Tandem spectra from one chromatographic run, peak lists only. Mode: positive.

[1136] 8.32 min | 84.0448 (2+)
- 56.0502 / 77.0
- 60.7049 / 3.2
- 60.7081 / 3.3
- 61.6280 / 6.1
- 62.1139 / 3.8
- 69.8811 / 4.6
- 78.3419 / 3.6
- 78.3464 / 3.8
- 84.0449 / 100.0
- 88.4436 / 4.6

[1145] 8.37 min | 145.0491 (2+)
- 61.2315 / 11.3
- 62.9297 / 100.0
- 64.0924 / 12.0
- 78.3457 / 14.9
- 84.5462 / 13.1
- 85.0286 / 34.0
- 88.4418 / 11.4
- 99.0443 / 23.6
- 121.9665 / 89.5
- 145.0491 / 13.9

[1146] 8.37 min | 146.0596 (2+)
- 56.7522 / 20.4
- 60.7065 / 24.3
- 62.1164 / 19.0
- 63.3927 / 20.8
- 69.8795 / 18.6
- 78.3424 / 23.2
- 84.5440 / 20.0
- 91.0546 / 53.4
- 118.0653 / 100.0
- 146.0596 / 26.7

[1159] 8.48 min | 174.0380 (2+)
- 61.9972 / 25.2
- 62.1157 / 30.7
- 69.8801 / 33.7
- 81.1153 / 23.1
- 84.5476 / 25.3
- 88.4445 / 24.7
- 92.1696 / 24.5
- 133.9752 / 25.0
- 157.2318 / 23.0
- 174.0380 / 100.0

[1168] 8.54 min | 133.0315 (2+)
- 58.9956 / 17.7
- 61.0113 / 100.0
- 61.7609 / 9.2
- 62.1173 / 11.7
- 69.8549 / 9.0
- 72.0033 / 10.2
- 78.3465 / 10.3
- 87.0268 / 92.6
- 87.1002 / 11.0
- 133.0319 / 31.9

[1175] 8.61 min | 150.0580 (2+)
- 56.0501 / 100.0
- 61.0113 / 78.1
- 74.0243 / 5.3
- 74.0607 / 4.3
- 87.0271 / 7.6
- 102.0554 / 13.6
- 104.0531 / 56.7
- 133.0318 / 35.4
- 150.0577 / 7.6

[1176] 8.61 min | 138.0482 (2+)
- 58.5565 / 18.3
- 61.0984 / 19.3
- 61.2312 / 33.5
- 62.1157 / 23.8
- 63.0180 / 100.0
- 64.0919 / 18.4
- 78.3453 / 29.9
- 88.4421 / 20.9
- 91.0403 / 92.3
- 138.0479 / 40.3

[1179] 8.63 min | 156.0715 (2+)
- 60.0572 / 100.0
- 63.0180 / 66.6
- 69.8810 / 5.5
- 77.0280 / 5.4
- 78.0677 / 6.8
- 78.3439 / 7.3
- 91.0401 / 7.5
- 107.0656 / 11.3
- 109.0636 / 57.6
- 138.0483 / 32.3

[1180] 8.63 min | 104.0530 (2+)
- 56.0502 / 36.7
- 61.0113 / 100.0
- 62.9297 / 12.6

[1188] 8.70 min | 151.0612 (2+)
- 56.0502 / 64.7
- 57.0535 / 82.0
- 60.7070 / 30.6
- 61.0112 / 100.0
- 61.7605 / 29.3
- 62.0147 / 47.2
- 78.3445 / 45.1
- 103.0586 / 26.5
- 105.0566 / 57.2
- 134.0345 / 39.4

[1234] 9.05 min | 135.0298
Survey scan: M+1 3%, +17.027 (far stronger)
- 56.9879 / 100.0
- 69.8808 / 96.2
- 80.0250 / 68.7
- 91.9445 / 72.1

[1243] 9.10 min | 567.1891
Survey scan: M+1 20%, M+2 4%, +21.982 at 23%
- 60.9666 / 8.9
- 61.8953 / 11.7
- 63.9531 / 10.0
- 77.9896 / 8.1
- 127.8492 / 8.2
- 133.9807 / 10.3
- 152.0561 / 28.2
- 177.9181 / 9.3
- 209.7873 / 100.0
- 209.8127 / 36.3

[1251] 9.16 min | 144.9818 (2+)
- 59.3014 / 19.5
- 62.1173 / 33.5
- 62.9297 / 100.0
- 70.4509 / 19.0
- 78.3432 / 27.1
- 84.5471 / 22.4
- 88.4428 / 28.6
- 89.5533 / 18.2
- 121.9663 / 98.5
- 133.9763 / 23.7

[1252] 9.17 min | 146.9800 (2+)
- 62.2964 / 43.6
- 64.5195 / 40.2
- 64.9278 / 69.0
- 69.0341 / 100.0
- 78.3437 / 46.2
- 83.3718 / 44.9
- 84.5455 / 55.9
- 100.6316 / 48.8
- 123.9643 / 80.6
- 133.9721 / 50.6

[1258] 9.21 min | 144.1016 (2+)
- 58.0658 / 39.4
- 59.9346 / 8.2
- 61.2305 / 16.0
- 62.1171 / 12.4
- 78.3441 / 11.7
- 84.0813 / 22.1
- 84.5455 / 9.9
- 84.5506 / 8.3
- 90.2568 / 8.1
- 144.1019 / 100.0

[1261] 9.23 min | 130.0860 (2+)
- 62.1169 / 7.2
- 62.6976 / 6.6
- 63.8113 / 8.8
- 64.0919 / 9.8
- 78.3450 / 10.0
- 84.0813 / 100.0
- 84.5476 / 11.4
- 88.4452 / 6.7
- 100.6321 / 6.8
- 130.0862 / 7.4

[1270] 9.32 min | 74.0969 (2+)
- 57.8247 / 9.2
- 61.0976 / 8.2
- 61.4930 / 9.9
- 62.1163 / 8.8
- 69.8852 / 8.9
- 74.0970 / 100.0
- 84.5487 / 12.1
- 88.4429 / 10.1
- 91.6876 / 7.7
- 92.6593 / 8.3

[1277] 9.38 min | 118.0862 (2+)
- 58.0658 / 78.0
- 59.0736 / 45.4
- 118.0864 / 100.0

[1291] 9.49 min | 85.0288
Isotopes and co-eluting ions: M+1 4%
- 57.0341 / 15.4
- 59.3028 / 1.1
- 62.1175 / 1.5
- 67.6149 / 1.0
- 69.8817 / 0.8
- 85.0289 / 100.0

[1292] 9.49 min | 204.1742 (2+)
- 60.0814 / 21.3
- 85.0289 / 100.0
- 145.0494 / 13.2

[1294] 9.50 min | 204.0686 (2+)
- 60.0814 / 22.2
- 85.0289 / 100.0
- 145.0493 / 14.4

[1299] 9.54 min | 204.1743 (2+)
- 60.0814 / 22.8
- 85.0289 / 100.0
- 145.0494 / 15.2

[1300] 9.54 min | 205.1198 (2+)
- 60.0814 / 23.5
- 61.0848 / 11.3
- 85.0289 / 100.0
- 86.0323 / 70.8
- 145.0491 / 8.5
- 146.0527 / 16.4

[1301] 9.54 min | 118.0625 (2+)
- 58.0658 / 100.0
- 59.0736 / 69.7

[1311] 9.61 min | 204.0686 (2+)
- 60.0814 / 23.5
- 85.0289 / 100.0
- 145.0494 / 14.8

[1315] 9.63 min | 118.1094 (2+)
- 58.0658 / 100.0
- 59.0736 / 66.3

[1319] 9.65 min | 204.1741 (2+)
- 60.0814 / 20.8
- 85.0289 / 100.0
- 145.0495 / 13.5

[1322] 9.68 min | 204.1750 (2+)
- 60.0814 / 23.2
- 85.0289 / 100.0
- 145.0494 / 15.1

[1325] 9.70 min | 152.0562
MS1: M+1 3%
- 58.9263 / 6.3
- 60.0636 / 7.2
- 69.8786 / 7.8
- 91.9585 / 6.3
- 110.0353 / 6.0
- 122.0734 / 7.6
- 133.9733 / 9.4
- 150.0838 / 6.1
- 152.0566 / 100.0

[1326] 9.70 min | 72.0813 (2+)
- 53.0393 / 6.8
- 55.0549 / 100.0
- 56.0501 / 9.1
- 57.0579 / 37.6
- 72.0814 / 71.8

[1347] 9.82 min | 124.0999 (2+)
- 59.0683 / 34.1
- 61.2295 / 10.2
- 62.0068 / 7.9
- 62.1172 / 6.0
- 62.7437 / 5.0
- 77.0918 / 100.0
- 78.3467 / 6.2
- 84.5508 / 5.4
- 88.4457 / 5.6
- 100.6312 / 6.5

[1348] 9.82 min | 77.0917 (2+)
- 59.0683 / 100.0
- 61.0650 / 31.7
- 77.0918 / 40.4

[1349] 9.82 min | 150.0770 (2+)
- 60.5779 / 10.8
- 60.7062 / 16.0
- 61.8926 / 10.7
- 62.1175 / 17.9
- 66.3347 / 10.9
- 69.8810 / 15.2
- 88.4431 / 13.0
- 90.4922 / 13.6
- 133.9751 / 11.9
- 150.0773 / 100.0

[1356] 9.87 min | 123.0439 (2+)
- 53.0393 / 12.7
- 62.1191 / 4.5
- 78.3450 / 5.6
- 84.5492 / 4.5
- 88.4445 / 4.0
- 95.0495 / 100.0
- 105.0451 / 11.2
- 123.0442 / 18.8

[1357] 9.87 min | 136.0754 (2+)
- 65.0392 / 6.5
- 91.0547 / 100.0
- 107.0496 / 9.2
- 119.0494 / 24.7
- 136.0754 / 22.8

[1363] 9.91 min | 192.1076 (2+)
- 78.3452 / 6.0
- 98.0780 / 65.7
- 101.0698 / 22.8
- 114.0731 / 6.2
- 127.0761 / 23.2
- 130.0672 / 36.4
- 145.0993 / 100.0
- 156.0740 / 15.1
- 174.0848 / 56.2
- 192.1070 / 5.0

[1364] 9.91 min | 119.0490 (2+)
- 59.0692 / 8.0
- 59.0736 / 4.5
- 60.0770 / 7.5
- 60.9682 / 5.4
- 65.0392 / 30.0
- 72.0814 / 4.7
- 73.0848 / 19.6
- 78.3472 / 5.7
- 91.0547 / 100.0
- 119.0492 / 20.0

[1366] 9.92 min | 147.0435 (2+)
- 64.9280 / 30.9
- 65.0393 / 21.2
- 69.0342 / 26.1
- 84.5502 / 14.5
- 91.0548 / 52.4
- 100.6296 / 16.4
- 119.0494 / 100.0
- 123.9642 / 17.6
- 133.9765 / 15.4
- 147.0438 / 19.7

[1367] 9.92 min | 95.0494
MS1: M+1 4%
- 53.0392 / 16.8
- 59.0526 / 11.6
- 61.8935 / 12.7
- 61.9956 / 12.9
- 65.9663 / 11.4
- 67.9227 / 11.5
- 69.8826 / 18.6
- 84.0037 / 11.3
- 95.0494 / 100.0

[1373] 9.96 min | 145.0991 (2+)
- 62.1188 / 21.4
- 62.5695 / 21.2
- 62.9297 / 64.1
- 63.8113 / 21.8
- 78.3449 / 21.6
- 88.4458 / 22.0
- 98.0780 / 100.0
- 121.9663 / 67.5
- 127.0762 / 20.3
- 145.0993 / 27.7

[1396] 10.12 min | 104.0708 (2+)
- 58.0658 / 100.0
- 104.0710 / 5.4

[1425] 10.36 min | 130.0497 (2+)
- 56.0503 / 11.4
- 58.9273 / 4.3
- 59.0513 / 4.2
- 61.4944 / 5.8
- 84.0449 / 38.8
- 84.0813 / 100.0
- 84.5498 / 4.4
- 130.0495 / 4.7

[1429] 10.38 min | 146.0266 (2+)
- 58.9957 / 97.5
- 61.8938 / 18.7
- 62.1188 / 29.0
- 62.9792 / 18.4
- 78.3462 / 20.5
- 84.5503 / 18.1
- 86.9904 / 21.0
- 88.4427 / 17.0
- 100.0217 / 100.0
- 105.0008 / 21.2

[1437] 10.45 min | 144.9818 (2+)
- 54.5849 / 9.8
- 60.4474 / 10.9
- 61.8939 / 11.5
- 62.1182 / 10.3
- 62.9297 / 100.0
- 63.3916 / 10.1
- 63.3949 / 11.6
- 84.5511 / 16.7
- 88.4429 / 10.1
- 121.9661 / 82.8

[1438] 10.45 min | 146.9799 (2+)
- 59.6806 / 34.5
- 61.2298 / 30.6
- 62.1201 / 36.2
- 62.8416 / 28.7
- 64.9278 / 92.9
- 69.0340 / 55.7
- 78.3480 / 27.9
- 84.5508 / 29.1
- 123.9647 / 100.0
- 133.9753 / 26.1

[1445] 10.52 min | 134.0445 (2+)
- 59.3028 / 6.9
- 61.0992 / 5.9
- 62.1199 / 8.2
- 63.2547 / 5.7
- 69.8827 / 5.4
- 74.0242 / 100.0
- 78.3771 / 5.6
- 84.5503 / 6.2
- 88.0397 / 55.0
- 100.6308 / 7.0

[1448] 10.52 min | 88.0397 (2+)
- 59.4284 / 15.7
- 60.4480 / 22.5
- 62.1187 / 15.7
- 62.1219 / 19.5
- 70.0657 / 16.6
- 78.3422 / 17.7
- 78.3468 / 17.1
- 79.5347 / 16.4
- 88.0397 / 100.0
- 100.6285 / 17.5

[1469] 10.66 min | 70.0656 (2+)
- 68.0500 / 2.2
- 70.0657 / 100.0

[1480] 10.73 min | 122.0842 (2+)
- 75.0761 / 100.0
- 122.0844 / 9.7

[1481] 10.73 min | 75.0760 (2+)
- 60.4481 / 0.7
- 62.1212 / 0.7
- 73.0605 / 1.6
- 75.0761 / 100.0
- 78.3429 / 0.6
- 88.4445 / 0.6

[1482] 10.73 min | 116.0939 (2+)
- 70.0657 / 100.0

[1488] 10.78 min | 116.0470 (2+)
- 70.0657 / 100.0

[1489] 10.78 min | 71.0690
- 62.9789 / 0.9
- 69.0534 / 2.1
- 71.0690 / 100.0

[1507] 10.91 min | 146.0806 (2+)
- 62.4341 / 10.7
- 62.7046 / 10.5
- 66.1856 / 10.4
- 69.8836 / 13.1
- 80.9181 / 10.1
- 84.5527 / 13.2
- 88.4471 / 12.3
- 100.0760 / 100.0
- 146.0804 / 27.3
- 157.2397 / 10.4

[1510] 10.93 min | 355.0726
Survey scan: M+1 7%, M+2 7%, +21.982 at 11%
- 64.0937 / 68.2
- 69.8810 / 44.3
- 133.9709 / 54.2
- 187.0095 / 42.3
- 302.9340 / 100.0
- 304.2134 / 43.2
- 342.2550 / 48.9

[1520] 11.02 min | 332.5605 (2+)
- 62.1210 / 37.7
- 62.5688 / 60.3
- 63.8112 / 43.2
- 78.3437 / 32.5
- 84.5560 / 36.0
- 88.4432 / 36.3
- 123.0555 / 100.0
- 133.9743 / 37.2
- 136.0615 / 45.3
- 215.5732 / 77.9

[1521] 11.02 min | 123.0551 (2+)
- 58.5561 / 6.6
- 62.1210 / 9.4
- 64.2331 / 6.9
- 69.8811 / 8.4
- 78.3422 / 7.3
- 78.3466 / 6.9
- 80.0499 / 53.0
- 88.4444 / 7.5
- 96.0445 / 16.9
- 123.0554 / 100.0

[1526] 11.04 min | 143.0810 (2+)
- 56.0502 / 13.9
- 62.1196 / 10.4
- 68.0501 / 41.4
- 78.3450 / 12.1
- 84.5523 / 11.4
- 88.4459 / 8.1
- 97.0764 / 100.0
- 101.0712 / 9.1
- 133.9762 / 9.0
- 143.0814 / 70.5

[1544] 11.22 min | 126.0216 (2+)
- 62.1217 / 2.5
- 78.3459 / 2.8
- 108.0116 / 58.5
- 108.9956 / 2.7
- 126.0219 / 100.0

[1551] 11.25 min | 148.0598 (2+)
- 56.0503 / 10.7
- 84.0449 / 100.0
- 84.5530 / 4.4
- 102.0554 / 19.3
- 130.0504 / 12.0

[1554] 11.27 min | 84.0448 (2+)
- 56.0502 / 86.8
- 84.0449 / 100.0

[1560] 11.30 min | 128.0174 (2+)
- 60.4475 / 8.7
- 61.0985 / 6.5
- 62.1222 / 6.7
- 62.7223 / 6.1
- 63.8107 / 6.7
- 69.8836 / 9.1
- 78.3450 / 6.2
- 88.4474 / 6.6
- 110.0076 / 64.2
- 128.0176 / 100.0

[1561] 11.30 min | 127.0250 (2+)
- 59.5544 / 12.9
- 60.9665 / 13.6
- 62.1219 / 13.7
- 62.2964 / 12.2
- 78.3475 / 17.1
- 84.5546 / 15.4
- 88.4452 / 20.1
- 109.0161 / 62.5
- 115.5208 / 15.9
- 127.0245 / 100.0

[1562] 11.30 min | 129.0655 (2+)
- 60.0626 / 5.7
- 61.2302 / 8.9
- 62.1206 / 8.9
- 78.3474 / 6.1
- 83.0609 / 100.0
- 84.5513 / 7.5
- 88.0397 / 7.8
- 88.4417 / 6.2
- 100.0397 / 12.3
- 129.0661 / 26.7

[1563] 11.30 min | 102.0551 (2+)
- 56.0501 / 85.5
- 78.3488 / 4.5
- 84.0449 / 100.0
- 85.0286 / 4.4

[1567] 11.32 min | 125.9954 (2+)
- 58.0663 / 4.9
- 61.3631 / 5.3
- 62.1225 / 5.8
- 78.3436 / 9.0
- 84.3883 / 5.3
- 88.4440 / 5.1
- 100.6325 / 4.9
- 108.0117 / 100.0
- 108.9953 / 5.6
- 115.5151 / 4.8

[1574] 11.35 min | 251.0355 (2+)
- 108.0115 / 6.8
- 126.0220 / 100.0
- 210.1354 / 26.0

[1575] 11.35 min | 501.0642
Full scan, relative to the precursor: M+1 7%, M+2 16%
- 62.0007 / 9.4
- 108.0116 / 8.6
- 126.0219 / 100.0
- 133.9743 / 10.9
- 251.0356 / 57.3
- 279.2939 / 7.6
- 373.0286 / 7.6
- 376.0506 / 23.1
- 381.2389 / 8.5
- 430.2227 / 8.1

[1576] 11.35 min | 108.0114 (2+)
- 59.5539 / 51.4
- 60.4474 / 83.9
- 61.6256 / 44.6
- 62.1199 / 63.7
- 69.9081 / 45.9
- 74.3450 / 51.8
- 78.3445 / 100.0
- 84.5536 / 91.0
- 100.6321 / 57.3
- 108.0110 / 49.9

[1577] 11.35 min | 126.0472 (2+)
- 60.1912 / 5.1
- 60.8362 / 7.5
- 62.1224 / 6.0
- 64.8049 / 5.4
- 78.3475 / 5.8
- 84.5536 / 7.4
- 93.1530 / 5.6
- 108.0115 / 100.0
- 115.5198 / 4.8
- 133.9749 / 5.6

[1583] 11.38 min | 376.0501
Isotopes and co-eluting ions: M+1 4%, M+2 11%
- 60.0622 / 40.7
- 65.0906 / 36.2
- 69.8816 / 41.0
- 109.0856 / 39.0
- 130.1331 / 36.6
- 133.9729 / 44.1
- 215.7632 / 100.0
- 232.0663 / 32.0
- 248.8884 / 31.5
- 311.9860 / 37.1

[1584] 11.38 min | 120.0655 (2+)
- 56.0501 / 96.5
- 62.1197 / 13.5
- 62.8402 / 11.4
- 63.6713 / 10.4
- 74.0606 / 100.0
- 78.3122 / 11.1
- 78.3421 / 13.1
- 84.5539 / 11.7
- 100.6269 / 11.0
- 133.9687 / 10.7

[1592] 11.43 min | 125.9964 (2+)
- 61.2308 / 8.0
- 62.1207 / 5.5
- 69.8589 / 4.1
- 69.8826 / 4.2
- 78.3453 / 7.7
- 85.0709 / 4.7
- 88.4439 / 4.6
- 108.0117 / 100.0

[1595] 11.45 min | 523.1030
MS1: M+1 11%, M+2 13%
- 53.9973 / 7.4
- 69.8826 / 11.9
- 84.0450 / 18.7
- 85.0720 / 8.0
- 133.9788 / 8.4
- 148.0608 / 22.8
- 210.0036 / 100.0
- 223.2370 / 7.4
- 273.0742 / 14.7
- 489.1886 / 8.0

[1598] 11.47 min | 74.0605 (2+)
- 56.0502 / 100.0
- 57.0341 / 18.8
- 74.0606 / 50.5
- 78.3168 / 4.2
- 78.3487 / 5.2
- 84.5541 / 5.3
- 88.4467 / 5.8

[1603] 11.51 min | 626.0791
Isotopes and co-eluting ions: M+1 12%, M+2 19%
- 59.0527 / 9.5
- 69.8834 / 11.6
- 126.0214 / 31.2
- 133.9710 / 10.9
- 209.9966 / 20.2
- 210.0206 / 100.0
- 251.0373 / 13.5
- 353.7846 / 10.1
- 376.0516 / 17.2
- 574.1664 / 10.5

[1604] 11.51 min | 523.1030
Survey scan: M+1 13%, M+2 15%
- 69.8825 / 22.8
- 84.0450 / 29.9
- 112.0359 / 12.9
- 133.9754 / 16.9
- 148.0600 / 41.3
- 209.9911 / 89.7
- 210.0167 / 100.0
- 257.2180 / 15.2
- 273.0733 / 32.5

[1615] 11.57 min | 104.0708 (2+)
- 58.0665 / 55.9
- 59.1758 / 53.1
- 61.9620 / 47.1
- 62.1214 / 45.3
- 62.9298 / 100.0
- 63.8109 / 46.4
- 78.3475 / 50.4
- 84.5553 / 62.1
- 88.4463 / 56.7
- 104.0715 / 42.3

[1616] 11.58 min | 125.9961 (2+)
- 56.1697 / 5.1
- 61.0991 / 9.3
- 61.2308 / 6.2
- 61.3629 / 4.8
- 62.8414 / 5.6
- 69.3264 / 5.0
- 78.3438 / 8.4
- 84.5532 / 6.1
- 88.4446 / 6.4
- 108.0117 / 100.0

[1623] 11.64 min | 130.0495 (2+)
- 56.0502 / 12.1
- 60.7067 / 5.1
- 84.0449 / 100.0
- 130.0495 / 9.6

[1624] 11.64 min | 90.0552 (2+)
- 59.8070 / 52.4
- 59.9987 / 53.2
- 62.1220 / 69.7
- 67.6181 / 51.8
- 76.1376 / 49.4
- 78.3452 / 58.8
- 81.5202 / 54.0
- 84.5552 / 81.0
- 88.4397 / 53.7
- 90.0554 / 100.0

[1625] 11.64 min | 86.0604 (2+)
- 58.0658 / 34.8
- 68.0501 / 100.0
- 86.0605 / 40.1

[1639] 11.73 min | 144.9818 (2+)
- 60.3192 / 13.9
- 60.9677 / 13.5
- 62.4335 / 14.2
- 62.9297 / 94.4
- 63.8130 / 13.6
- 64.0914 / 17.1
- 84.5535 / 22.9
- 88.4447 / 16.7
- 121.9663 / 100.0
- 133.9736 / 13.9

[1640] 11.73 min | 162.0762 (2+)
- 57.0341 / 10.1
- 58.0657 / 10.8
- 59.0736 / 6.5
- 60.0814 / 100.0
- 85.0289 / 34.9
- 102.0917 / 30.3
- 103.0392 / 67.6

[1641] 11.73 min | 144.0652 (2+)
- 55.0185 / 35.1
- 60.4476 / 11.9
- 61.0996 / 14.4
- 61.8926 / 11.2
- 62.1225 / 13.4
- 69.8828 / 14.3
- 70.0657 / 13.9
- 78.3459 / 18.8
- 98.0604 / 100.0
- 144.0653 / 16.5

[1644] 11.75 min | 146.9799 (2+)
- 58.6801 / 53.2
- 61.2299 / 78.6
- 62.1217 / 64.6
- 64.9278 / 100.0
- 69.0342 / 68.6
- 78.3447 / 67.2
- 84.5522 / 48.9
- 88.4455 / 63.5
- 123.9643 / 97.1
- 133.9763 / 52.9

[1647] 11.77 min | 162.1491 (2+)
- 57.0342 / 7.8
- 58.0658 / 9.1
- 59.0736 / 6.0
- 60.0814 / 100.0
- 78.3450 / 5.6
- 84.5569 / 4.1
- 85.0288 / 33.0
- 100.6326 / 4.0
- 102.0916 / 25.1
- 103.0392 / 70.6

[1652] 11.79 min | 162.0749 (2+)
- 57.0342 / 12.7
- 58.0656 / 15.0
- 59.0736 / 6.4
- 60.0814 / 100.0
- 64.0921 / 4.3
- 78.3460 / 5.5
- 84.5557 / 4.4
- 85.0289 / 37.7
- 102.0916 / 27.3
- 103.0393 / 56.8

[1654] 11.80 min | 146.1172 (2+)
- 56.8695 / 7.8
- 58.5562 / 8.2
- 60.0813 / 11.0
- 69.8836 / 7.8
- 78.3477 / 9.0
- 84.5544 / 10.7
- 87.0445 / 100.0
- 101.9437 / 8.5
- 133.9767 / 9.5
- 146.1171 / 7.4

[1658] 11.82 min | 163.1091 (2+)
- 57.0341 / 8.5
- 58.0660 / 10.2
- 60.0815 / 100.0
- 61.0848 / 65.7
- 85.0289 / 24.8
- 86.0323 / 31.6
- 102.0917 / 10.8
- 103.0393 / 51.8
- 103.0952 / 25.6
- 104.0426 / 50.8

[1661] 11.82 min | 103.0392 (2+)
- 57.0343 / 59.0
- 58.0658 / 22.4
- 59.0689 / 21.9
- 61.2296 / 27.8
- 63.8115 / 20.2
- 64.0908 / 21.6
- 78.3454 / 23.2
- 84.5566 / 20.8
- 85.0290 / 100.0
- 103.0395 / 42.2

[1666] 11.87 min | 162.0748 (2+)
- 57.0342 / 13.1
- 58.0658 / 13.3
- 59.0739 / 5.7
- 59.9354 / 4.5
- 60.0814 / 100.0
- 78.3438 / 4.5
- 85.0288 / 36.2
- 89.7859 / 4.5
- 102.0915 / 25.1
- 103.0392 / 68.6

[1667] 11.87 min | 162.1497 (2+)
- 57.0343 / 9.3
- 58.0660 / 6.1
- 59.0736 / 6.5
- 60.0814 / 100.0
- 62.1231 / 4.5
- 78.3470 / 5.1
- 85.0289 / 31.9
- 88.4458 / 5.7
- 102.0915 / 25.2
- 103.0392 / 62.9

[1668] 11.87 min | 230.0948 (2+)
- 60.0814 / 62.0
- 67.0423 / 12.5
- 68.0502 / 17.4
- 69.0581 / 23.5
- 78.3462 / 12.0
- 100.0219 / 10.7
- 127.0325 / 100.0
- 186.1059 / 68.5
- 216.3952 / 11.9
- 230.0950 / 31.6

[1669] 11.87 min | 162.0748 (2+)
- 57.0341 / 11.2
- 58.0657 / 12.7
- 59.0736 / 6.7
- 60.0814 / 100.0
- 85.0289 / 39.1
- 102.0916 / 30.1
- 103.0392 / 71.6

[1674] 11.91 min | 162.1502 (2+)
- 57.0342 / 7.0
- 58.0658 / 7.0
- 59.0736 / 5.4
- 60.0814 / 100.0
- 69.8795 / 4.6
- 85.0289 / 29.5
- 88.4424 / 4.4
- 100.6282 / 5.5
- 102.0915 / 21.1
- 103.0393 / 63.5

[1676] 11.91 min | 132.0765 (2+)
- 68.0501 / 16.0
- 86.0606 / 23.4
- 87.0561 / 4.0
- 90.0555 / 100.0
- 132.0766 / 44.8

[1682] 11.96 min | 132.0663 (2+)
- 87.0557 / 5.1
- 90.0554 / 100.0

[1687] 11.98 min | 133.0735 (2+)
- 88.0591 / 4.1
- 90.0555 / 52.8
- 91.0587 / 100.0

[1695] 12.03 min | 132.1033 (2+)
- 87.0557 / 7.1
- 90.0554 / 100.0

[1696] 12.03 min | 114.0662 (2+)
- 60.4478 / 4.3
- 60.5773 / 3.4
- 61.2301 / 3.8
- 69.8829 / 3.4
- 72.0449 / 8.9
- 84.5571 / 4.4
- 86.0717 / 13.0
- 88.4448 / 4.0
- 104.0821 / 4.0
- 114.0664 / 100.0

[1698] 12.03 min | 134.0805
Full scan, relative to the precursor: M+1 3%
- 59.9357 / 5.7
- 62.0942 / 5.6
- 64.0919 / 7.5
- 69.8829 / 7.4
- 80.8919 / 5.0
- 86.0720 / 5.4
- 90.0555 / 5.8
- 91.0590 / 17.5
- 92.0595 / 100.0
- 134.0810 / 66.4

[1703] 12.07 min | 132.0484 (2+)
- 87.0558 / 5.4
- 90.0554 / 100.0

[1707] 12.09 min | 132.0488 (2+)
- 87.0558 / 5.3
- 90.0554 / 100.0

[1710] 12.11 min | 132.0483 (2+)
- 87.0558 / 6.1
- 90.0554 / 100.0

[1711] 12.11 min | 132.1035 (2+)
- 87.0558 / 4.5
- 90.0555 / 100.0

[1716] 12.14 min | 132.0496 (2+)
- 87.0558 / 4.1
- 90.0555 / 100.0

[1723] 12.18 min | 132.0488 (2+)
- 87.0558 / 5.1
- 90.0554 / 100.0

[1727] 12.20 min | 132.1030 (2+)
- 87.0557 / 4.1
- 90.0554 / 100.0

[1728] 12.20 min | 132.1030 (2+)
- 87.0559 / 5.9
- 90.0554 / 100.0

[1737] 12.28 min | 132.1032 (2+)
- 87.0558 / 5.0
- 90.0555 / 100.0

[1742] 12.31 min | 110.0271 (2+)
- 56.0501 / 47.0
- 60.7077 / 8.6
- 61.4940 / 8.6
- 62.7739 / 8.8
- 69.8831 / 9.9
- 83.0609 / 100.0
- 84.5584 / 10.2
- 92.0169 / 73.5
- 93.0452 / 57.5
- 110.0271 / 49.3

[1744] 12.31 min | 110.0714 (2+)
- 56.0502 / 45.7
- 62.1248 / 9.8
- 63.8107 / 11.9
- 78.3157 / 10.8
- 81.0450 / 13.2
- 83.0610 / 96.8
- 83.0662 / 12.8
- 92.0169 / 79.3
- 93.0452 / 51.9
- 110.0716 / 100.0

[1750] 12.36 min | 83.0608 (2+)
- 54.0345 / 3.4
- 56.0502 / 76.2
- 83.0609 / 100.0
- 88.4435 / 3.1
- 100.6322 / 3.2

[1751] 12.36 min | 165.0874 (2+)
- 60.8371 / 9.0
- 69.8820 / 8.9
- 84.5603 / 8.7
- 88.4462 / 8.4
- 89.0682 / 24.5
- 100.0561 / 13.2
- 100.6299 / 8.9
- 118.0792 / 100.0
- 133.9762 / 9.1
- 165.0878 / 24.9

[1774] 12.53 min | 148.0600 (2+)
- 56.0502 / 18.0
- 60.4472 / 7.9
- 61.2315 / 7.1
- 69.8821 / 5.9
- 78.3449 / 6.4
- 84.0449 / 100.0
- 84.5601 / 6.1
- 88.4430 / 5.7
- 102.0553 / 12.0
- 130.0497 / 11.3

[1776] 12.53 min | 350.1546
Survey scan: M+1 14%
- 55.9885 / 26.8
- 59.9981 / 27.7
- 67.0272 / 34.4
- 69.8805 / 40.1
- 69.8845 / 36.4
- 85.0720 / 29.2
- 133.9728 / 37.3
- 213.0205 / 62.4
- 213.0454 / 100.0
- 220.1058 / 33.7

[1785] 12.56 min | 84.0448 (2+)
- 56.0502 / 78.5
- 60.9679 / 4.5
- 62.1245 / 4.5
- 62.2980 / 4.2
- 62.8419 / 4.7
- 64.8035 / 3.8
- 70.2887 / 3.8
- 78.3469 / 5.3
- 84.0449 / 100.0
- 88.4438 / 4.0

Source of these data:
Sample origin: Mus musculus
MS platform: Thermo Q Exactive Orbitrap
Time: postnatal day 17
Health: oxygen-induced retinopathy
Treatment: vehicle (PBS)
Material: retina
Strain: C57BL/6J
This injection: sample source: Retina
Dataset: Exogenous L-serine supply protects against retinopathy of prematurity in a murine model
